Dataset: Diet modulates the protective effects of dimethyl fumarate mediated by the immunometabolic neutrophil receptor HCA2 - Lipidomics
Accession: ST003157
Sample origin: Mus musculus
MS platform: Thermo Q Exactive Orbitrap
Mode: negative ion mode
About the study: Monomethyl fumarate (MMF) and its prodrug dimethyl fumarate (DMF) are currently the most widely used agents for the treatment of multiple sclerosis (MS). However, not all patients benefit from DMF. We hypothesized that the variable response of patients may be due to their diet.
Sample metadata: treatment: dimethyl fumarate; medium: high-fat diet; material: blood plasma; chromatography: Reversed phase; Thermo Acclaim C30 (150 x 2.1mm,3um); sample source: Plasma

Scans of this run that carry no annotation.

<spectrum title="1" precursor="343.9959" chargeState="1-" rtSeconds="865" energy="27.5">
<mz>68.021 79.035 81.034 91.975 256.016 300.005 343.996</mz>
<intensity>0.20 0.17 0.18 0.30 0.49 1.00 0.63</intensity>
</spectrum>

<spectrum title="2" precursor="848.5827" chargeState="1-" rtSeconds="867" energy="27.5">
<mz>61.080 91.977 112.893 133.060 155.895 331.264 375.288 394.155 466.333 490.314 685.511 780.598</mz>
<intensity>0.04 0.10 0.04 0.05 0.04 1.00 0.05 0.06 0.11 0.06 0.05 0.10</intensity>
</spectrum>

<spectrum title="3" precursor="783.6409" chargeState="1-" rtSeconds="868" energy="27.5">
<mz>78.959 91.974 168.045 585.632 641.226 783.637</mz>
<intensity>0.38 0.33 0.77 0.13 0.10 1.00</intensity>
</spectrum>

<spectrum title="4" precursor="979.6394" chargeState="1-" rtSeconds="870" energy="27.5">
<mz>91.974 112.987 476.394 783.642</mz>
<intensity>0.15 1.00 0.09 0.14</intensity>
</spectrum>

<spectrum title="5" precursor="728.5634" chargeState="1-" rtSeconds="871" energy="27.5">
<mz>91.978 235.220 277.062 281.249 309.283 315.349 464.314</mz>
<intensity>0.07 0.03 0.03 1.00 0.03 0.03 0.05</intensity>
</spectrum>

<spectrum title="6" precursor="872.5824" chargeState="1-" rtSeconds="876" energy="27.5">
<mz>91.976 96.945 173.058 182.952 214.015 249.301 283.244 303.233 320.292 327.233 494.364 518.362 568.489 782.372</mz>
<intensity>0.50 0.08 0.09 0.11 0.10 0.10 0.39 1.00 0.11 0.79 0.21 0.25 0.11 0.11</intensity>
</spectrum>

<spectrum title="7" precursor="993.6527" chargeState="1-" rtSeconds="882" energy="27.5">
<mz>91.973 112.987 168.044 180.974 326.074 797.659</mz>
<intensity>0.09 1.00 0.04 0.04 0.03 0.16</intensity>
</spectrum>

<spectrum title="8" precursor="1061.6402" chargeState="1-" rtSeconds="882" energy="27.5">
<mz>91.972 91.978 112.987 180.974</mz>
<intensity>0.06 0.05 1.00 0.08</intensity>
</spectrum>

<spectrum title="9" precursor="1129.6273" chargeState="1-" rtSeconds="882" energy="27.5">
<mz>91.971 91.978 94.123 112.987 180.974 217.212 248.962 466.069 504.731 513.961 767.377 797.664 1113.998</mz>
<intensity>0.06 0.14 0.03 1.00 0.18 0.03 0.13 0.04 0.03 0.04 0.04 0.04 0.04</intensity>
</spectrum>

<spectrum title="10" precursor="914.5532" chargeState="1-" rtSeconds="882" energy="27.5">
<mz>91.975 112.987 259.243 303.234 481.876 492.344 778.573 860.490</mz>
<intensity>0.24 0.10 0.08 1.00 0.06 0.12 0.23 0.07</intensity>
</spectrum>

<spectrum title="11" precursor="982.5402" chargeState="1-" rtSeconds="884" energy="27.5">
<mz>85.012 91.973 98.886 98.919 124.912 136.902 276.879 303.232 342.952 541.942 778.584 788.404</mz>
<intensity>0.15 0.53 0.14 0.15 0.17 0.16 0.20 1.00 0.17 0.18 0.28 0.20</intensity>
</spectrum>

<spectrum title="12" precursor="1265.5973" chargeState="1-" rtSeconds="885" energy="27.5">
<mz>91.976 112.987 180.975 248.961 253.919 1084.686</mz>
<intensity>0.72 1.00 0.26 0.52 0.16 0.17</intensity>
</spectrum>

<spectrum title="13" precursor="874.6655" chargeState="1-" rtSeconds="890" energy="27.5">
<mz>61.988 86.010 91.973 110.083 128.124 303.234 362.992 367.863 510.898 536.813 740.845 797.657</mz>
<intensity>1.00 0.06 0.22 0.07 0.07 0.10 0.08 0.08 0.08 0.08 0.08 0.19</intensity>
</spectrum>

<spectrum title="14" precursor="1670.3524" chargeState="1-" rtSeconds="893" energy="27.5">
<mz>168.044 797.655 798.659</mz>
<intensity>0.15 1.00 0.83</intensity>
</spectrum>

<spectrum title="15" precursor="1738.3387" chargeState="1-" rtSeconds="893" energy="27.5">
<mz>168.044 169.456 224.042 239.307 408.166 797.654 798.660</mz>
<intensity>0.11 0.03 0.05 0.04 0.05 1.00 0.44</intensity>
</spectrum>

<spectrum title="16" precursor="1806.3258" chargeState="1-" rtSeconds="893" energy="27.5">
<mz>137.058 143.784 173.789 175.379 180.975 797.656 798.657 1416.671</mz>
<intensity>0.06 0.06 0.07 0.07 0.08 1.00 0.52 0.12</intensity>
</spectrum>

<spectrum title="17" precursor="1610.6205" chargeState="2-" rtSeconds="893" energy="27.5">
<mz>259.900 281.248 286.382 306.084 420.738 730.575 797.654 798.658 799.664 1176.823 1423.416 1482.900 1483.908 1484.904 2332.849 2406.013</mz>
<intensity>0.07 0.10 0.07 0.30 0.09 0.14 0.71 0.48 0.12 0.13 0.10 1.00 0.87 0.37 0.14 0.12</intensity>
</spectrum>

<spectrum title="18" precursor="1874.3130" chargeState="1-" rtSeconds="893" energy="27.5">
<mz>180.975 182.449 281.495 309.699 386.994 797.663 799.699 806.887 914.773 1355.175</mz>
<intensity>0.20 0.14 0.16 0.21 0.18 1.00 0.26 0.23 0.25 0.26</intensity>
</spectrum>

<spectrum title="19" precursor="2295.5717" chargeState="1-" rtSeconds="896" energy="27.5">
<mz>173.940 181.051 185.509 208.277 240.308 255.742 261.861 306.082 332.948 536.201 616.260 1057.896 1482.911 1483.912</mz>
<intensity>0.10 0.09 0.10 0.11 0.11 0.11 0.14 0.60 0.12 0.14 0.16 0.17 1.00 0.26</intensity>
</spectrum>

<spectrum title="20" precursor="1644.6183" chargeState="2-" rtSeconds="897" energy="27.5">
<mz>300.088 462.946 526.636 771.639 772.645 797.653 798.657 862.832 978.237 1365.655 1482.903 1483.924 2682.167 3232.027</mz>
<intensity>0.12 0.16 0.14 0.61 0.34 1.00 0.38 0.17 0.18 0.20 0.47 0.30 0.20 0.23</intensity>
</spectrum>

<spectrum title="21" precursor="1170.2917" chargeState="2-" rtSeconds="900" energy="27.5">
<mz>168.529 186.266 239.575 257.384 269.367 420.375 824.985 1116.675</mz>
<intensity>0.47 0.53 0.52 0.61 0.56 0.65 0.79 1.00</intensity>
</spectrum>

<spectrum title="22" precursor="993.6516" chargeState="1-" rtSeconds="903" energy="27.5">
<mz>78.959 91.977 112.987 180.975 225.967 272.318 343.687 797.656</mz>
<intensity>0.04 0.14 1.00 0.04 0.04 0.03 0.04 0.17</intensity>
</spectrum>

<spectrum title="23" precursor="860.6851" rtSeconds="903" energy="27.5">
<mz>78.959 91.973 91.979 168.044 171.874 281.249 283.264 309.280 309.316 337.311 508.344 799.660 800.666</mz>
<intensity>0.03 0.08 0.05 0.16 0.03 0.04 0.42 1.00 0.04 0.05 0.06 0.06 0.37</intensity>
</spectrum>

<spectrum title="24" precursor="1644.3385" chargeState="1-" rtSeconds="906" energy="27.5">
<mz>141.830 170.280 212.425 542.568 567.128 771.638 779.054 797.652 959.115 1533.013</mz>
<intensity>0.06 0.10 0.11 0.14 0.13 0.84 0.15 1.00 0.16 0.18</intensity>
</spectrum>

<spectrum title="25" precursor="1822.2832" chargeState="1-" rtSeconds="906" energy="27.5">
<mz>131.704 138.875 139.895 164.783 177.602 180.235 180.974 199.304 221.749 227.459 277.831 296.755 495.092 559.120 723.381 771.636 1333.445</mz>
<intensity>0.27 0.26 0.27 0.32 0.32 0.34 0.31 0.33 0.35 0.36 0.37 0.40 0.47 0.52 0.57 1.00 0.58</intensity>
</spectrum>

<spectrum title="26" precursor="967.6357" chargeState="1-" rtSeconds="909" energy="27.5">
<mz>91.974 112.987 180.974 771.640</mz>
<intensity>0.08 1.00 0.06 0.16</intensity>
</spectrum>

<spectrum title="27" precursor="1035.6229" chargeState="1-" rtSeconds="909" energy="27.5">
<mz>91.977 112.987 180.974 771.633</mz>
<intensity>0.06 1.00 0.07 0.05</intensity>
</spectrum>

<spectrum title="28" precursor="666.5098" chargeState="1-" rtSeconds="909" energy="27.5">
<mz>66.906 78.960 87.893 91.974 91.979 152.997 241.218 241.238 288.294 337.861 370.103 377.210 544.564 579.694</mz>
<intensity>0.08 0.15 0.10 0.32 0.17 0.50 1.00 0.09 0.39 0.10 0.10 0.13 0.10 0.10</intensity>
</spectrum>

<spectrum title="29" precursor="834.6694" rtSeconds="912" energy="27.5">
<mz>91.976 168.044 283.264 774.650</mz>
<intensity>0.07 0.08 1.00 0.20</intensity>
</spectrum>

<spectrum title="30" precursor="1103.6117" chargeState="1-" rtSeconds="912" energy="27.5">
<mz>87.882 91.976 104.997 112.987 159.855 180.974 221.156 236.106 248.960 293.176 314.978 402.293</mz>
<intensity>0.03 0.11 0.03 1.00 0.03 0.20 0.23 0.33 0.13 0.10 0.05 0.04</intensity>
</spectrum>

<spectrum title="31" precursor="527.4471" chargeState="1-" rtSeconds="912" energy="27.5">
<mz>58.608 91.976 171.183 527.447</mz>
<intensity>0.05 0.03 0.01 1.00</intensity>
</spectrum>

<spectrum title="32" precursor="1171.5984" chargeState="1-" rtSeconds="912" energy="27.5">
<mz>91.977 112.987 124.959 180.974 248.960 387.052 777.403 970.517</mz>
<intensity>0.28 1.00 0.07 0.19 0.21 0.08 0.09 0.10</intensity>
</spectrum>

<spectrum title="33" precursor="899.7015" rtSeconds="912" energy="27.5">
<mz>89.025 91.976 112.987 771.638</mz>
<intensity>0.20 0.09 1.00 0.18</intensity>
</spectrum>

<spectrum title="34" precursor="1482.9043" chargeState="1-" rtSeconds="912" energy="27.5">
<mz>228.738 237.841 306.083 438.701 640.485 822.682</mz>
<intensity>0.43 0.50 1.00 0.44 0.50 0.61</intensity>
</spectrum>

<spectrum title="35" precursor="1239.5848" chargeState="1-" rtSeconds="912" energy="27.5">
<mz>91.973 91.980 112.987 117.021 180.974 248.961 326.150 338.389 853.722 1017.802</mz>
<intensity>0.52 0.24 1.00 0.12 0.30 0.38 0.12 0.15 0.18 0.16</intensity>
</spectrum>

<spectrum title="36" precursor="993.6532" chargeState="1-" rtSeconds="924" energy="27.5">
<mz>70.956 91.972 91.978 112.987 797.656 874.911</mz>
<intensity>0.06 0.16 0.10 1.00 0.13 0.08</intensity>
</spectrum>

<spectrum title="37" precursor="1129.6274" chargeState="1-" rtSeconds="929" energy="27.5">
<mz>91.975 108.037 112.987 117.909 180.974 248.962 411.421 434.788 448.228 550.785 704.879 952.121</mz>
<intensity>0.29 0.05 1.00 0.04 0.12 0.11 0.05 0.05 0.05 0.05 0.06 0.05</intensity>
</spectrum>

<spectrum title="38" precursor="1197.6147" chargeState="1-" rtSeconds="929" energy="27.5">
<mz>91.976 112.987 156.080 180.974 223.107 248.960 272.338</mz>
<intensity>0.29 1.00 0.07 0.16 0.08 0.21 0.07</intensity>
</spectrum>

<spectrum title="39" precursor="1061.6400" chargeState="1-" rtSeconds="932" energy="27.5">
<mz>91.977 112.987 123.147 180.975 359.350 489.317 603.095 690.545 705.203</mz>
<intensity>0.17 1.00 0.03 0.07 0.04 0.04 0.04 0.04 0.04</intensity>
</spectrum>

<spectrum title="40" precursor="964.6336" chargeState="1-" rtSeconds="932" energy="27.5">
<mz>91.880 91.974 112.987 133.884 383.202 472.747 694.384 924.825</mz>
<intensity>0.19 1.00 0.38 0.14 0.18 0.16 0.18 0.21</intensity>
</spectrum>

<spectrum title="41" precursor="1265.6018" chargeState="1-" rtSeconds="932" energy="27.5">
<mz>91.974 91.980 112.987 180.974 248.961 396.908 876.018 1001.465 1138.244</mz>
<intensity>0.45 0.15 1.00 0.25 0.37 0.12 0.12 0.15 0.12</intensity>
</spectrum>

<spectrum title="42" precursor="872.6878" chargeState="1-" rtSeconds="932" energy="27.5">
<mz>89.025 89.926 91.973 122.912 251.049 329.251 360.124 798.658</mz>
<intensity>1.00 0.10 0.26 0.11 0.09 0.14 0.11 0.15</intensity>
</spectrum>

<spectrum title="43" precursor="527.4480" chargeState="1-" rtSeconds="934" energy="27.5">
<mz>527.282 527.316 527.447 527.613</mz>
<intensity>0.01 0.01 1.00 0.01</intensity>
</spectrum>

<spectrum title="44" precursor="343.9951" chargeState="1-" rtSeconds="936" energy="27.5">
<mz>91.975 93.101 206.935 270.023 300.005 309.241 343.994</mz>
<intensity>0.71 0.36 0.39 0.40 1.00 0.40 0.50</intensity>
</spectrum>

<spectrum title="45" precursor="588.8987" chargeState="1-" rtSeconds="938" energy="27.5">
<mz>65.166 91.976 121.208 141.362 196.131 224.735 356.860</mz>
<intensity>0.36 1.00 0.39 0.42 0.42 0.35 0.38</intensity>
</spectrum>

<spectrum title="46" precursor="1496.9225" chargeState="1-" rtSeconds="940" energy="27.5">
<mz>223.902 306.083 310.010 648.365 889.989 1283.186 1496.931</mz>
<intensity>0.21 0.72 0.18 0.19 0.20 0.20 1.00</intensity>
</spectrum>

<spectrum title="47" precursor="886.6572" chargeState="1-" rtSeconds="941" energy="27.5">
<mz>91.976 279.233 339.329 548.267 632.503 869.854</mz>
<intensity>0.52 1.00 0.28 0.10 0.11 0.13</intensity>
</spectrum>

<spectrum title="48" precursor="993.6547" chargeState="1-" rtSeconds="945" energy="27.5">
<mz>76.973 91.976 112.987 363.400 634.094 648.200 797.648 867.672</mz>
<intensity>0.10 0.57 1.00 0.14 0.11 0.12 0.22 0.14</intensity>
</spectrum>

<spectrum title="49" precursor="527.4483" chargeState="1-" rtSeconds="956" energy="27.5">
<mz>71.037 79.913 91.972 91.978 340.666 430.496 527.447</mz>
<intensity>0.05 0.05 0.10 0.21 0.06 0.06 1.00</intensity>
</spectrum>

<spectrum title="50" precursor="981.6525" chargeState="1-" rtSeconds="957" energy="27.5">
<mz>91.974 112.987 180.974 785.653</mz>
<intensity>0.07 1.00 0.04 0.16</intensity>
</spectrum>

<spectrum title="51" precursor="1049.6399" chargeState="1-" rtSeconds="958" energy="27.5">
<mz>91.975 112.987 180.974 785.663</mz>
<intensity>0.11 1.00 0.07 0.03</intensity>
</spectrum>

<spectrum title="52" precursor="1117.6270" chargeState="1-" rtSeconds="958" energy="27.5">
<mz>91.975 112.987 180.974 248.961 368.894</mz>
<intensity>0.16 1.00 0.15 0.15 0.03</intensity>
</spectrum>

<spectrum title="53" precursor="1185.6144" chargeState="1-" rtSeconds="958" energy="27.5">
<mz>91.972 91.978 112.987 142.158 180.974 248.960 1016.674</mz>
<intensity>0.11 0.08 1.00 0.05 0.18 0.20 0.05</intensity>
</spectrum>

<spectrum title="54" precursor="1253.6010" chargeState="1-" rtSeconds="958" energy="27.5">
<mz>91.973 91.979 112.987 133.949 137.052 180.974 248.961 719.617 789.376 913.890</mz>
<intensity>0.24 0.15 1.00 0.06 0.07 0.31 0.49 0.08 0.07 0.07</intensity>
</spectrum>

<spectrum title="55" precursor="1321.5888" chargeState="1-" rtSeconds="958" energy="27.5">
<mz>91.976 112.987 141.067 180.974 248.960 487.748 606.531 614.372 696.572</mz>
<intensity>0.80 1.00 0.13 0.37 0.53 0.12 0.13 0.14 0.13</intensity>
</spectrum>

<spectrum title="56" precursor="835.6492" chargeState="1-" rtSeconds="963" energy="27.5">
<mz>78.959 91.976 168.044 227.955 229.900 359.869 369.219 785.654</mz>
<intensity>0.12 0.56 0.37 0.13 0.13 0.14 0.15 1.00</intensity>
</spectrum>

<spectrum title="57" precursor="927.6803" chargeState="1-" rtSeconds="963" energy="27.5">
<mz>91.977 127.003 179.006 785.651 805.288 893.178</mz>
<intensity>0.67 1.00 0.19 0.39 0.22 0.27</intensity>
</spectrum>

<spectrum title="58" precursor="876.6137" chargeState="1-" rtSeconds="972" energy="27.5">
<mz>90.887 91.974 176.849 278.807 331.264 335.778 474.735 494.363</mz>
<intensity>0.09 0.36 0.08 0.08 1.00 0.08 0.10 0.09</intensity>
</spectrum>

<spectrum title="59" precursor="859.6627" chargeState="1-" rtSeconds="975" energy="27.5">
<mz>61.988 70.083 91.972 91.978 111.958 168.044 338.861 357.086 799.667</mz>
<intensity>1.00 0.04 0.09 0.14 0.04 0.10 0.04 0.05 0.25</intensity>
</spectrum>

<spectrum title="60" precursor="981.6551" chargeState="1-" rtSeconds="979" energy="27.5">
<mz>91.976 112.987 220.934 269.305 426.450 663.340 785.654 880.285</mz>
<intensity>0.58 1.00 0.13 0.12 0.14 0.15 0.17 0.17</intensity>
</spectrum>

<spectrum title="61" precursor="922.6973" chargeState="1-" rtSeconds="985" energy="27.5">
<mz>91.972 91.978 158.132 179.144 198.862 303.233 304.090</mz>
<intensity>0.17 0.31 0.08 0.08 0.09 1.00 0.09</intensity>
</spectrum>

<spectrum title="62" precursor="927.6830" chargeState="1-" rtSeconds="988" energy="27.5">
<mz>91.977 112.987 318.263 328.031 455.555</mz>
<intensity>0.43 1.00 0.10 0.13 0.11</intensity>
</spectrum>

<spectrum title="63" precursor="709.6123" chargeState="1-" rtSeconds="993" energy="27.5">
<mz>61.988 91.972 91.978 111.011 250.937 512.881 534.625 567.098 573.772</mz>
<intensity>1.00 0.20 0.18 0.09 0.09 0.10 0.09 0.10 0.09</intensity>
</spectrum>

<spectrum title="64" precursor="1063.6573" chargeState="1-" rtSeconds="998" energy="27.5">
<mz>91.974 112.987 142.900 180.974 185.239 191.025 267.167 576.923 579.374</mz>
<intensity>0.22 1.00 0.05 0.08 0.05 0.05 0.04 0.05 0.05</intensity>
</spectrum>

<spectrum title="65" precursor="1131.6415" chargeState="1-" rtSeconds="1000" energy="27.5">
<mz>91.973 91.979 112.987 180.974 248.960 703.687</mz>
<intensity>0.10 0.04 1.00 0.15 0.13 0.03</intensity>
</spectrum>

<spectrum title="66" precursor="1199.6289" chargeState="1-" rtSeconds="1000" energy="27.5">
<mz>91.977 112.987 180.974 248.960 316.949 332.193 406.730 860.057 1039.380</mz>
<intensity>0.09 1.00 0.20 0.21 0.06 0.04 0.04 0.05 0.05</intensity>
</spectrum>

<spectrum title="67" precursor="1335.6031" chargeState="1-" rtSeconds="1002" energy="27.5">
<mz>97.976 112.987 150.968 180.974 248.962 316.948 653.042 950.530 981.778 1049.064</mz>
<intensity>0.10 1.00 0.13 0.23 0.40 0.25 0.11 0.12 0.12 0.12</intensity>
</spectrum>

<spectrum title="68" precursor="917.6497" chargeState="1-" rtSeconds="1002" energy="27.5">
<mz>91.974 98.117 102.958 194.909 314.681 517.987 799.671 915.312</mz>
<intensity>0.36 0.08 1.00 0.08 0.10 0.08 0.32 0.13</intensity>
</spectrum>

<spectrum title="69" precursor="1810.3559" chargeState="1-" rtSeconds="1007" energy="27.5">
<mz>142.911 145.658 146.550 168.043 233.029 300.250 799.670 800.668 1055.741 1638.735 1711.591</mz>
<intensity>0.08 0.06 0.07 0.09 0.09 0.09 1.00 0.44 0.13 0.15 0.17</intensity>
</spectrum>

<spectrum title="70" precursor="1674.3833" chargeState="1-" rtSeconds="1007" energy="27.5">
<mz>168.044 201.054 242.519 383.131 391.665 398.010 470.231 641.998 799.669 800.674 1635.660</mz>
<intensity>0.13 0.03 0.03 0.03 0.04 0.04 0.04 0.05 1.00 0.72 0.05</intensity>
</spectrum>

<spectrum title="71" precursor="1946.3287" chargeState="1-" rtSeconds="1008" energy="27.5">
<mz>149.909 153.401 180.974 219.884 248.961 354.024 501.190 650.987 674.030 682.219 734.331 799.669 1213.912</mz>
<intensity>0.15 0.13 0.46 0.19 0.74 0.27 0.25 0.24 0.25 0.33 0.23 1.00 0.31</intensity>
</spectrum>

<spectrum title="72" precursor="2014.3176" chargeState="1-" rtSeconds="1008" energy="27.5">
<mz>180.974 183.059 188.622 215.202 218.007 218.214 237.367 248.961 347.558 576.356 799.667 1056.097 1276.794 1542.755</mz>
<intensity>0.38 0.23 0.34 0.33 0.25 0.33 0.25 1.00 0.35 0.41 0.82 0.38 0.40 0.46</intensity>
</spectrum>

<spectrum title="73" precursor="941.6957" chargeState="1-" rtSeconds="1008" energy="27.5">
<mz>91.974 91.980 127.002 163.034 222.937 473.654 540.989 707.534 799.673</mz>
<intensity>0.67 0.19 1.00 0.13 0.10 0.12 0.12 0.11 0.21</intensity>
</spectrum>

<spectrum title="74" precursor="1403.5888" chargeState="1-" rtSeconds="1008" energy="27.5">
<mz>112.987 134.821 180.974 236.977 248.960 316.949 376.740 627.824 704.601 1065.453</mz>
<intensity>1.00 0.18 0.24 0.17 0.50 0.31 0.15 0.18 0.15 0.19</intensity>
</spectrum>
